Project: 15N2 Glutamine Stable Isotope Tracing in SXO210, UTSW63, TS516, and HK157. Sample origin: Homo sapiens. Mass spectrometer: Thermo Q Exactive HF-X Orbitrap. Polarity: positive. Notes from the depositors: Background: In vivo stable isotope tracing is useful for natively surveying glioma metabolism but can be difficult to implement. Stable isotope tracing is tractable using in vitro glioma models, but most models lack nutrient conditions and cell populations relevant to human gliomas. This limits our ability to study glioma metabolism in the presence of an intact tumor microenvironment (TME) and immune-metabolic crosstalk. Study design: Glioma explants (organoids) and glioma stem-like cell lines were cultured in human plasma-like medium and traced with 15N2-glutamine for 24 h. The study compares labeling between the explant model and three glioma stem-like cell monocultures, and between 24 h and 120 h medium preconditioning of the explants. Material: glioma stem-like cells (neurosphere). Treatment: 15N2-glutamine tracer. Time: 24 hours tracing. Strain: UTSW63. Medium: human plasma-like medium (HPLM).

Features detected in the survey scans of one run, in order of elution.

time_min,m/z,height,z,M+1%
1.46,318.299,8.7e4,-,-
1.46,316.264,7.6e4,-,-
1.46,825.557,6.4e4,-,-
1.46,838.558,6.2e4,-,-
1.46,290.177,6.2e4,-,-
1.46,153.091,5.0e4,-,-
1.46,181.158,4.8e4,-,-
1.48,156.138,2.5e5,-,-
1.48,327.200,1.8e5,-,-
1.48,816.571,9.3e4,-,-
1.48,198.127,8.4e4,-,-
1.48,430.087,8.1e4,-,-
1.48,227.211,6.9e4,-,-
1.48,167.106,6.4e4,-,-
1.48,419.314,6.0e4,-,-
1.48,771.510,5.5e4,-,-
1.48,679.508,4.2e4,-,-
1.48,135.080,4.1e4,-,-
1.50,331.258,2.5e5,1,25
1.50,116.070,1.4e5,-,-
1.50,544.337,1.0e5,-,-
1.50,822.539,5.7e4,-,-
1.50,725.554,5.5e4,-,-
1.50,776.556,3.9e4,-,-
1.52,495.326,9.6e4,-,-
1.52,340.393,7.0e4,-,-
1.52,742.475,6.8e4,-,-
1.52,757.590,6.3e4,-,-
1.52,692.520,4.9e4,-,-
1.54,186.112,1.5e5,-,-
1.54,824.553,1.3e5,-,-
1.54,369.427,8.3e4,-,-
1.54,124.039,6.0e4,-,-
1.56,100.075,2.4e5,-,-
1.56,89.079,7.3e4,-,-
1.56,518.321,5.8e4,-,-
1.58,269.098,1.9e5,1,21
1.58,268.263,8.5e4,-,-
1.58,826.570,8.5e4,-,-
1.58,277.104,6.9e4,-,-
1.58,340.291,6.0e4,-,-
1.58,76.058,5.8e4,-,-
1.58,797.525,5.1e4,-,-
1.60,261.130,9.4e4,-,-
1.60,187.126,6.1e4,-,-
1.60,414.295,5.9e4,-,-
1.60,785.988,5.4e4,-,-
1.60,125.071,5.0e4,-,-
1.62,312.361,2.3e5,-,-
1.62,478.320,1.1e5,-,-
1.64,117.102,1.7e5,-,-
1.64,372.309,1.4e5,-,-
1.64,371.326,1.1e5,-,-
1.64,443.231,9.4e4,-,-
1.64,862.628,4.3e4,-,-
1.66,304.287,1.7e5,-,-
1.66,82.052,6.0e4,-,-
1.66,96.080,5.0e4,-,-
1.66,262.237,4.3e4,-,-
1.68,217.104,2.7e5,-,-
1.68,504.307,1.5e5,-,-
1.68,520.338,1.5e5,-,-
1.68,224.799,1.2e5,-,-
1.68,233.078,7.4e4,-,-
1.68,304.328,6.5e4,-,-
1.68,508.338,6.4e4,-,-
1.68,194.117,6.3e4,-,-
1.68,313.365,5.9e4,-,-
1.68,98.096,4.4e4,-,-
1.68,190.107,3.7e4,-,-
1.68,382.043,3.6e4,-,-
1.70,114.093,2.6e5,-,-
1.70,304.289,2.4e5,-,-
1.70,254.210,1.3e5,-,-
1.70,334.337,8.1e4,-,-
1.70,133.085,7.9e4,-,-
1.70,304.283,6.2e4,-,-
1.70,663.451,5.7e4,-,-
1.70,560.309,5.4e4,-,-
1.72,172.096,2.2e5,-,-
1.72,299.349,1.8e5,-,-
1.72,212.148,1.4e5,-,-
1.72,210.079,1.3e5,-,-
1.72,304.247,1.2e5,-,-
1.72,272.221,1.2e5,-,-
1.72,89.059,8.8e4,-,-
1.72,125.107,8.5e4,-,-
1.72,468.307,6.9e4,-,-
1.73,161.045,1.6e5,-,-
1.73,304.400,1.3e5,-,-
1.73,124.039,3.9e4,-,-
1.75,150.112,1.6e5,-,-
1.75,370.294,8.2e4,-,-
1.75,160.133,6.7e4,-,-
1.75,352.131,6.6e4,-,-
1.75,189.068,6.4e4,-,-
1.75,505.310,4.9e4,-,-
1.75,107.966,4.9e4,-,-
1.75,169.001,3.1e4,-,-
1.77,466.327,8.7e4,-,-
1.77,305.204,3.9e4,-,-
1.77,813.542,3.2e4,-,-
1.79,112.086,1.9e5,-,-
1.79,285.333,9.9e4,-,-
1.79,301.284,9.3e4,-,-
1.79,300.861,3.8e4,-,-
1.79,795.569,3.1e4,-,-
1.81,304.309,2.5e5,-,-
1.81,331.204,2.4e5,1,14
1.81,275.276,1.5e5,-,-
1.81,162.038,1.0e5,-,-
1.81,307.110,7.8e4,-,-
1.81,82.052,7.4e4,-,-
1.81,105.042,6.9e4,-,-
1.81,529.001,6.7e4,-,-
1.81,72.081,5.8e4,-,-
1.81,375.058,5.6e4,-,-
1.81,110.060,5.0e4,-,-
1.81,272.321,4.7e4,-,-
1.81,172.115,3.9e4,-,-
1.81,304.261,3.5e4,-,-
1.81,664.455,3.2e4,-,-
1.81,506.322,3.0e4,-,-
1.83,240.231,1.8e5,-,-
1.83,502.290,1.2e5,1,32
1.83,482.322,1.1e5,-,-
1.83,763.591,6.6e4,-,-
1.83,280.263,5.1e4,-,-
1.83,304.335,3.6e4,-,-
1.83,482.359,3.1e4,-,-
1.85,478.291,7.7e4,-,-
1.85,188.091,7.3e4,-,-
1.85,144.927,5.2e4,-,-
1.85,128.107,4.5e4,-,-
1.85,113.059,4.1e4,-,-
1.85,129.065,3.1e4,-,-
1.87,339.288,2.3e5,1,31
1.87,343.294,2.0e5,1,27
1.87,143.081,6.1e4,-,-
1.87,146.081,5.2e4,-,-
1.87,216.941,4.8e4,-,-
1.87,72.044,4.5e4,-,-
1.87,145.097,4.5e4,-,-
1.89,160.901,7.8e4,-,-
1.89,303.191,6.6e4,-,-
1.91,309.125,7.6e4,-,-
1.91,518.320,5.8e4,-,-
1.91,719.538,4.2e4,-,-
1.91,166.107,3.8e4,-,-
1.91,889.574,3.4e4,-,-
1.93,102.055,1.6e5,-,-
1.93,454.291,8.9e4,-,-
1.93,147.055,8.5e4,-,-
1.93,304.329,7.7e4,-,-
1.93,447.116,7.0e4,-,-
1.93,337.272,5.2e4,-,-
1.93,76.039,4.3e4,-,-
1.93,307.308,3.9e4,-,-
1.93,784.611,3.1e4,-,-
1.93,783.606,3.0e4,-,-
1.95,132.101,2.6e5,-,-
1.95,189.052,1.2e5,-,-
1.95,89.059,1.1e5,-,-
1.95,111.055,1.0e5,-,-
1.95,306.263,8.8e4,-,-
1.95,304.272,7.1e4,-,-
1.95,128.070,5.7e4,-,-
1.95,227.175,4.8e4,-,-
1.95,397.304,4.2e4,-,-
1.95,835.599,3.2e4,-,-
1.97,304.289,2.6e5,-,-
1.97,363.288,1.3e5,-,-
1.97,342.372,1.0e5,-,-
1.97,227.163,8.9e4,-,-
1.97,130.086,8.9e4,-,-
1.97,770.506,7.4e4,-,-
1.97,87.055,6.9e4,-,-
1.97,824.553,6.6e4,-,-
1.97,438.296,6.5e4,-,-
1.97,453.279,5.9e4,-,-
1.97,365.304,5.2e4,-,-
1.97,139.111,4.9e4,-,-
1.97,75.043,4.0e4,-,-
1.99,163.147,1.3e5,-,-
1.99,504.246,1.0e5,-,-
1.99,124.112,6.1e4,-,-
1.99,76.074,5.7e4,-,-
1.99,227.211,3.6e4,-,-
2.00,208.169,2.7e5,-,-
2.00,304.397,2.0e5,-,-
2.00,488.273,1.2e5,1,25
2.00,85.076,1.2e5,-,-
2.00,181.158,8.4e4,-,-
2.00,424.281,5.9e4,-,-
2.00,341.304,5.6e4,-,-
2.00,355.069,5.4e4,-,-
2.00,304.279,5.3e4,-,-
2.00,93.070,5.1e4,-,-
2.00,415.210,4.4e4,-,-
2.00,112.075,4.4e4,-,-
2.00,106.086,4.0e4,-,-
2.00,523.244,3.5e4,-,-
2.00,357.237,3.3e4,-,-
2.00,534.294,2.7e4,-,-
2.02,310.200,7.8e4,-,-
2.02,361.272,7.8e4,-,-
2.02,839.635,3.9e4,-,-
2.02,212.152,3.4e4,-,-
2.04,467.294,1.9e5,-,-
2.04,304.198,1.6e5,-,-
2.04,798.538,1.4e5,1,41
2.04,208.020,3.6e4,-,-
2.04,285.241,3.5e4,-,-
2.04,748.611,3.5e4,-,-
2.04,159.112,2.8e4,-,-
2.06,187.143,8.5e4,-,-
2.06,76.058,7.5e4,-,-
2.06,202.107,5.6e4,-,-
2.06,169.037,5.1e4,-,-
2.06,97.064,4.8e4,-,-
2.06,270.102,4.8e4,-,-
2.06,313.365,4.4e4,-,-
2.06,92.057,4.1e4,-,-
2.06,213.094,2.9e4,-,-
2.08,313.272,6.4e4,-,-
2.08,131.117,6.1e4,-,-
2.08,474.258,4.7e4,-,-
2.08,213.122,3.2e4,-,-
2.08,193.133,2.9e4,-,-
2.08,171.131,2.8e4,-,-
2.08,365.206,2.6e4,-,-
2.10,452.275,2.1e5,-,-
2.10,230.174,1.9e5,-,-
2.10,311.256,1.3e5,-,-
2.10,252.156,1.1e5,-,-
2.10,268.130,8.2e4,-,-
2.10,369.120,5.0e4,-,-
2.10,103.086,4.7e4,-,-
2.10,402.356,4.4e4,-,-
2.10,136.112,4.3e4,-,-
2.10,430.387,3.6e4,-,-
2.10,82.945,3.4e4,-,-
2.10,114.055,3.3e4,-,-
2.10,464.313,3.0e4,-,-
2.12,314.340,2.8e5,1,25
2.12,124.087,1.2e5,-,-
2.12,76.073,1.1e5,-,-
2.12,170.117,7.6e4,-,-
2.12,782.602,6.3e4,-,-
2.12,132.065,5.5e4,-,-
2.12,244.226,5.3e4,-,-
2.12,214.252,4.2e4,-,-
2.12,262.110,4.1e4,-,-
2.12,825.556,3.6e4,-,-
2.12,346.309,3.6e4,-,-
2.12,250.177,3.5e4,-,-
2.14,312.325,2.0e5,-,-
2.14,304.202,1.8e5,-,-
2.14,228.119,9.1e4,-,-
2.14,116.070,5.7e4,-,-
2.14,781.552,5.5e4,-,-
2.14,653.548,4.1e4,-,-
2.14,348.325,3.9e4,-,-
2.14,242.283,3.8e4,-,-
2.16,113.070,1.3e5,-,-
2.16,524.296,9.2e4,-,-
2.16,276.267,7.4e4,-,-
2.16,426.260,6.4e4,-,-
2.16,304.326,4.9e4,-,-
2.16,288.037,4.5e4,-,-
2.16,354.284,4.2e4,-,-
2.16,144.065,3.8e4,-,-
2.16,372.100,3.5e4,-,-
2.16,93.021,3.1e4,-,-
2.16,167.986,3.0e4,-,-
2.16,285.093,2.9e4,-,-
2.16,116.107,2.8e4,-,-
2.18,124.052,2.8e5,-,-
2.18,119.060,1.4e5,-,-
2.18,224.798,1.3e5,-,-
2.18,208.117,8.2e4,-,-
2.18,840.570,6.7e4,-,-
2.18,663.451,5.5e4,-,-
2.18,77.618,3.7e4,-,-
2.18,118.068,3.6e4,-,-
2.18,139.050,2.5e4,-,-
2.20,298.095,2.2e5,-,-
2.20,97.039,1.2e5,-,-
2.20,240.206,6.4e4,-,-
2.20,838.556,6.0e4,-,-
2.20,213.240,5.8e4,-,-
2.20,657.578,5.0e4,-,-
2.20,755.537,4.0e4,-,-
2.20,408.307,2.6e4,-,-
2.22,304.310,2.2e5,-,-
2.22,96.044,8.9e4,-,-
2.24,170.128,2.7e5,-,-
2.24,208.020,4.6e4,-,-
2.24,313.328,4.6e4,-,-
2.24,843.590,4.5e4,-,-
2.24,813.542,3.7e4,-,-
2.24,300.861,2.7e4,-,-
2.24,258.278,2.7e4,-,-
2.26,151.096,3.2e4,-,-
2.26,706.591,2.6e4,-,-
2.26,180.981,2.3e4,-,-
2.28,123.065,3.6e4,-,-
2.28,214.252,3.4e4,-,-
2.28,202.963,3.3e4,-,-
2.28,223.080,3.1e4,-,-
2.30,123.080,1.5e5,-,-
2.30,231.169,4.6e4,-,-
2.30,211.136,3.4e4,-,-
2.30,163.075,3.3e4,-,-
2.30,284.294,3.3e4,-,-
2.30,213.094,2.4e4,-,-
2.30,181.014,2.3e4,-,-
2.32,157.108,3.6e4,-,-
2.32,340.291,3.2e4,-,-
2.32,232.061,2.5e4,-,-
2.32,179.063,2.3e4,-,-
2.34,214.983,1.6e5,-,-
2.34,762.590,6.9e4,-,-
2.34,200.967,6.4e4,-,-
2.34,152.948,4.8e4,-,-
2.34,154.946,4.1e4,-,-
2.34,146.081,3.7e4,-,-
2.34,354.335,3.5e4,-,-
2.34,130.050,3.2e4,-,-
2.34,836.612,3.0e4,-,-
2.34,314.145,2.3e4,-,-
2.35,216.978,6.5e4,-,-
2.35,138.066,5.6e4,-,-
2.35,104.992,5.4e4,-,-
2.35,213.159,4.9e4,-,-
2.35,355.069,3.8e4,-,-
2.35,206.066,3.6e4,-,-
2.35,838.628,3.6e4,-,-
2.35,239.148,3.2e4,-,-
2.35,149.059,3.2e4,-,-
2.35,405.198,3.1e4,-,-
2.35,282.278,3.0e4,-,-
2.35,129.065,2.9e4,-,-
2.35,92.057,2.8e4,-,-
2.35,796.583,2.3e4,-,-
2.35,839.560,2.0e4,-,-
2.37,146.980,1.5e5,-,-
2.37,169.001,5.8e4,-,-
2.37,415.210,4.0e4,-,-
2.37,725.554,2.8e4,-,-
2.37,166.086,2.4e4,-,-
2.37,419.268,2.1e4,-,-
2.37,87.080,2.1e4,-,-
2.37,101.071,2.1e4,-,-
2.37,703.544,2.0e4,-,-
2.37,305.203,1.8e4,-,-
2.39,128.953,6.1e4,-,-
2.39,162.075,3.5e4,-,-
2.39,107.085,3.2e4,-,-
2.39,632.567,3.2e4,-,-
2.39,160.096,2.0e4,-,-
2.39,218.153,1.9e4,-,-
2.41,773.621,3.2e4,-,-
2.41,113.059,3.0e4,-,-
2.41,834.596,2.9e4,-,-
2.41,183.017,2.6e4,-,-
2.43,210.028,3.9e4,-,-
2.43,136.112,2.8e4,-,-
2.43,105.070,2.8e4,-,-
2.43,261.180,2.8e4,-,-
2.43,193.133,2.7e4,-,-
2.43,341.304,2.2e4,-,-
2.43,168.922,2.1e4,-,-
2.43,526.429,1.9e4,-,-
2.45,142.086,3.1e4,-,-
2.45,85.039,2.6e4,-,-
2.45,89.115,2.1e4,-,-
2.45,438.377,2.0e4,-,-
2.47,577.516,4.4e4,-,-
2.47,395.178,3.3e4,-,-
2.47,768.585,2.8e4,-,-
2.47,76.075,2.6e4,-,-
2.47,402.356,2.3e4,-,-
2.47,229.198,2.3e4,-,-
2.47,169.133,1.9e4,-,-
2.47,180.101,1.9e4,-,-
2.49,99.055,2.2e5,-,-
2.49,194.997,1.5e5,-,-
2.49,304.310,1.1e5,-,-
2.49,190.107,3.8e4,-,-
2.49,304.316,3.0e4,-,-
2.49,184.144,2.9e4,-,-
2.49,212.037,2.8e4,-,-
2.49,98.096,2.8e4,-,-
2.49,119.085,2.7e4,-,-
2.49,336.325,2.6e4,-,-
2.49,212.152,2.5e4,-,-
2.49,83.074,2.0e4,-,-
2.49,239.138,2.0e4,-,-
2.49,443.231,1.9e4,-,-
